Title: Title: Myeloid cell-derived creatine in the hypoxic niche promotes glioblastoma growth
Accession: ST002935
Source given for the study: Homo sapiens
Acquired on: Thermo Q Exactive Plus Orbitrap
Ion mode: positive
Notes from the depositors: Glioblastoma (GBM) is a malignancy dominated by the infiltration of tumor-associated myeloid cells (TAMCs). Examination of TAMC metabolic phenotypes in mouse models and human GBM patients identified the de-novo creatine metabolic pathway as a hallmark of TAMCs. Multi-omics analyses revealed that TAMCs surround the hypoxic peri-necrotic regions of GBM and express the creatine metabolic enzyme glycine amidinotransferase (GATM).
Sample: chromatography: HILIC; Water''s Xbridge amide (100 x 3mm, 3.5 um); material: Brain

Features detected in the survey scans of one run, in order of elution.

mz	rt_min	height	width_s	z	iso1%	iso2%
449.2752	7.10	3.6e5	10	-	-	-
215.1389	7.10	3.6e5	25	-	-	-
72.0444	7.10	3.5e5	14	-	-	-
175.1077	7.10	3.3e5	16	-	-	-
285.1442	7.10	3.1e5	10	-	-	-
230.1499	7.10	3.1e5	12	-	-	-
324.1579	7.10	2.8e5	8	-	-	-
186.1125	7.10	2.7e5	16	-	-	-
237.0869	7.10	2.4e5	8	-	-	-
334.1755	7.10	2.3e5	8	-	-	-
189.1233	7.10	2.3e5	35	-	-	-
114.8927	7.10	2.3e5	12	-	-	-
102.1277	7.10	2.2e5	10	-	-	-
138.0913	7.10	1.9e5	14	-	-	-
190.1073	7.10	1.9e5	18	-	-	-
109.0760	7.10	1.7e5	25	-	-	-
269.1492	7.10	1.7e5	10	-	-	-
198.1318	7.10	1.6e5	10	-	-	-
141.0658	7.10	1.6e5	18	-	-	-
315.1551	7.10	1.4e5	8	-	-	-
245.1133	7.10	1.4e5	16	-	-	-
226.1549	7.10	1.3e5	12	-	-	-
316.2116	7.10	1.3e5	10	-	-	-
364.1862	7.10	1.2e5	10	-	-	-
84.0443	7.10	1.2e5	20	-	-	-
333.1442	7.13	2.3e6	19	1	18	-
356.1812	7.13	2.2e6	19	1	14	-
172.1192	7.13	1.0e6	10	-	-	-
112.8957	7.13	8.1e5	10	-	-	-
241.0494	7.13	6.9e5	12	-	-	-
280.1179	7.13	5.4e5	16	-	-	-
356.2288	7.13	5.3e5	8	-	-	-
253.1182	7.13	4.8e5	14	-	-	-
160.1331	7.13	3.3e5	12	-	-	-
296.1394	7.13	3.1e5	8	-	-	-
200.1394	7.13	3.1e5	10	-	-	-
202.1801	7.13	3.0e5	10	-	-	-
167.0486	7.13	3.0e5	8	-	-	-
343.1968	7.13	2.8e5	10	-	-	-
359.2283	7.13	2.5e5	8	-	-	-
200.0918	7.13	2.4e5	14	-	-	-
309.1444	7.13	2.3e5	8	-	-	-
301.1867	7.13	2.3e5	8	-	-	-
395.1941	7.13	2.2e5	10	-	-	-
228.2321	7.13	2.2e5	16	-	-	-
212.1029	7.13	1.2e5	16	-	-	-
125.1073	7.13	1.2e5	29	-	-	-
305.1703	7.13	9.6e4	8	-	-	-
136.9401	7.17	7.1e5	10	-	-	-
258.1448	7.17	5.3e5	10	-	-	-
120.9662	7.17	4.0e5	8	-	-	-
224.1392	7.17	2.6e5	14	-	-	-
233.1574	7.20	9.7e5	15	-	-	-
252.0977	7.20	9.5e5	10	-	-	-
60.0446	7.20	4.6e5	41	-	-	-
222.0793	7.23	1.1e6	8	-	-	-
213.1232	7.23	8.4e5	16	-	-	-
133.0970	7.23	6.8e5	14	-	-	-
151.0615	7.23	5.5e5	27	-	-	-
337.1390	7.26	2.2e6	17	-	-	-
291.1118	7.26	1.9e6	12	-	-	-
336.0841	7.26	1.7e6	19	-	-	-
186.1236	7.26	1.1e6	17	-	-	-
130.0862	7.26	9.6e5	62	-	-	-
175.1191	7.26	6.0e5	8	-	-	-
205.1102	7.29	1.7e6	15	-	-	-
398.1373	7.29	1.4e6	10	-	-	-
612.4236	7.29	1.3e6	15	-	-	-
304.1863	7.29	1.2e6	15	-	-	-
268.1040	7.29	1.2e6	23	-	-	-
437.1486	7.29	1.2e6	12	-	-	-
170.0600	7.29	1.2e6	6	-	-	-
121.0779	7.29	9.9e5	12	-	-	-
132.0807	7.33	2.4e6	19	-	-	-
225.1233	7.33	2.0e6	14	-	-	-
103.0540	7.33	1.8e6	14	-	-	-
148.0756	7.33	1.2e6	12	-	-	-
263.1501	7.33	1.2e6	12	-	-	-
234.1333	7.36	2.0e6	10	-	-	-
318.2020	7.36	1.6e6	10	-	-	-
227.0790	7.36	1.6e6	12	-	-	-
192.1016	7.36	1.5e6	19	-	-	-
91.0536	7.36	1.4e6	17	-	-	-
107.0490	7.36	9.2e5	12	-	-	-
232.1654	7.39	1.6e6	21	-	-	-
166.0672	7.39	1.3e6	14	-	-	-
370.1757	7.39	1.1e6	14	-	-	-
230.1135	7.39	9.1e5	21	-	-	-
383.1689	7.39	8.1e5	17	-	-	-
245.0511	7.42	2.1e6	17	-	-	-
277.0850	7.42	9.6e5	15	-	-	-
312.1316	7.46	2.2e6	8	-	-	-
375.0971	7.46	1.4e6	27	-	-	-
280.0249	7.46	1.4e6	21	-	-	-
247.1284	7.46	1.3e6	15	-	-	-
424.2063	7.46	1.3e6	10	-	-	-
315.0408	7.46	1.1e6	17	-	-	-
132.1276	7.46	9.0e5	31	-	-	-
407.1479	7.46	8.3e5	14	-	-	-
223.1075	7.49	1.5e6	10	-	-	-
274.1760	7.49	9.0e5	10	-	-	-
297.1442	7.52	1.6e6	12	-	-	-
215.1025	7.52	1.3e6	10	-	-	-
263.1965	7.52	1.2e6	8	-	-	-
154.1055	7.52	1.2e6	27	-	-	-
286.1256	7.52	1.2e6	15	-	-	-
326.1455	7.52	1.1e6	10	-	-	-
241.0851	7.55	2.4e6	10	-	-	-
578.4406	7.55	2.0e6	31	1	39	-
227.1389	7.55	1.9e6	21	-	-	-
328.1267	7.55	1.6e6	21	-	-	-
132.2631	7.58	2.1e6	15	-	-	-
290.1709	7.58	2.0e6	15	-	-	-
233.1495	7.58	1.8e6	10	-	-	-
81.9878	7.58	1.4e6	39	-	-	-
302.0997	7.62	2.1e6	19	-	-	-
132.0838	7.62	2.0e6	27	-	-	-
224.0585	7.62	1.7e6	17	-	-	-
171.0762	7.62	1.6e6	17	-	-	-
132.1169	7.62	1.3e6	21	-	-	-
197.0920	7.62	1.2e6	14	-	-	-
222.0545	7.62	1.1e6	12	-	-	-
267.1104	7.62	9.1e5	8	-	-	-
342.1695	7.62	8.6e5	17	-	-	-
209.1283	7.62	7.3e5	23	-	-	-
147.1128	7.65	1.9e6	70	-	-	-
132.0891	7.65	1.7e6	14	-	-	-
123.0916	7.65	1.6e6	23	-	-	-
264.0510	7.65	1.0e6	17	-	-	-
225.1343	7.65	6.8e5	17	-	-	-
187.1075	7.68	1.7e6	14	-	-	-
192.0396	7.68	1.6e6	16	-	-	-
255.1189	7.68	9.0e5	23	-	-	-
181.0970	7.68	7.6e5	10	-	-	-
282.1421	7.68	6.7e5	14	-	-	-
215.2229	7.68	5.0e5	17	-	-	-
165.0509	7.71	1.7e6	23	-	-	-
117.1135	7.71	1.7e6	17	-	-	-
268.1265	7.71	1.6e6	16	-	-	-
141.0659	7.71	1.4e6	8	-	-	-
172.1191	7.71	1.1e6	25	-	-	-
318.2132	7.71	8.6e5	16	-	-	-
389.1215	7.71	7.0e5	8	-	-	-
200.0229	7.71	6.3e5	19	-	-	-
416.2600	7.71	6.3e5	14	-	-	-
132.0619	7.71	5.9e5	14	-	-	-
361.1641	7.71	5.6e5	17	-	-	-
348.0840	7.71	5.5e5	16	-	-	-
199.1803	7.71	5.5e5	21	-	-	-
214.1185	7.71	5.3e5	12	-	-	-
405.1585	7.71	4.5e5	12	-	-	-
220.0250	7.75	2.2e6	10	-	-	-
153.0899	7.75	1.9e6	16	-	-	-
132.2638	7.75	1.7e6	8	-	-	-
115.0865	7.75	1.0e6	19	-	-	-
164.1281	7.75	9.4e5	25	-	-	-
176.0658	7.75	8.9e5	17	-	-	-
176.1280	7.75	7.0e5	19	-	-	-
345.1864	7.75	6.6e5	16	-	-	-
160.1806	7.75	6.1e5	27	-	-	-
273.9544	7.75	6.1e5	10	-	-	-
251.1753	7.75	4.1e5	12	-	-	-
104.1069	7.78	2.3e6	19	-	-	-
282.1003	7.78	1.6e6	19	-	-	-
132.0872	7.78	1.3e6	14	-	-	-
69.0699	7.78	1.2e6	14	-	-	-
262.0510	7.78	9.0e5	17	-	-	-
231.0377	7.78	4.6e5	10	-	-	-
269.1607	7.81	2.5e6	23	-	-	-
284.0891	7.81	2.0e6	14	-	-	-
227.0791	7.81	1.9e6	12	-	-	-
208.0135	7.81	1.0e6	19	-	-	-
280.1499	7.81	9.2e5	16	-	-	-
187.1439	7.81	6.0e5	12	-	-	-
115.0696	7.81	5.3e5	41	-	-	-
278.1054	7.84	2.0e6	17	-	-	-
200.1644	7.84	1.9e6	31	-	-	-
304.1863	7.84	1.7e6	14	-	-	-
230.1577	7.84	1.5e6	10	-	-	-
353.1913	7.84	1.3e6	12	-	-	-
286.1050	7.84	1.3e6	8	-	-	-
330.2016	7.84	1.1e6	14	-	-	-
86.0993	7.84	8.2e5	12	-	-	-
204.0865	7.84	7.1e5	21	-	-	-
298.1540	7.84	5.2e5	10	-	-	-
198.9743	7.84	4.6e5	8	-	-	-
132.1115	7.88	2.1e6	8	-	-	-
244.0789	7.88	1.9e6	27	-	-	-
162.0760	7.88	1.1e6	25	-	-	-
220.0119	7.88	1.1e6	6	-	-	-
314.1108	7.88	1.1e6	23	-	-	-
214.9481	7.88	1.0e6	8	-	-	-
247.1109	7.88	6.8e5	6	-	-	-
240.1010	7.88	6.6e5	14	-	-	-
371.1475	7.88	6.3e5	12	-	-	-
328.1383	7.88	5.7e5	27	-	-	-
139.0500	7.88	5.2e5	10	-	-	-
175.1228	7.88	5.0e5	21	-	-	-
185.0921	7.88	4.5e5	19	-	-	-
216.0534	7.88	4.5e5	19	-	-	-
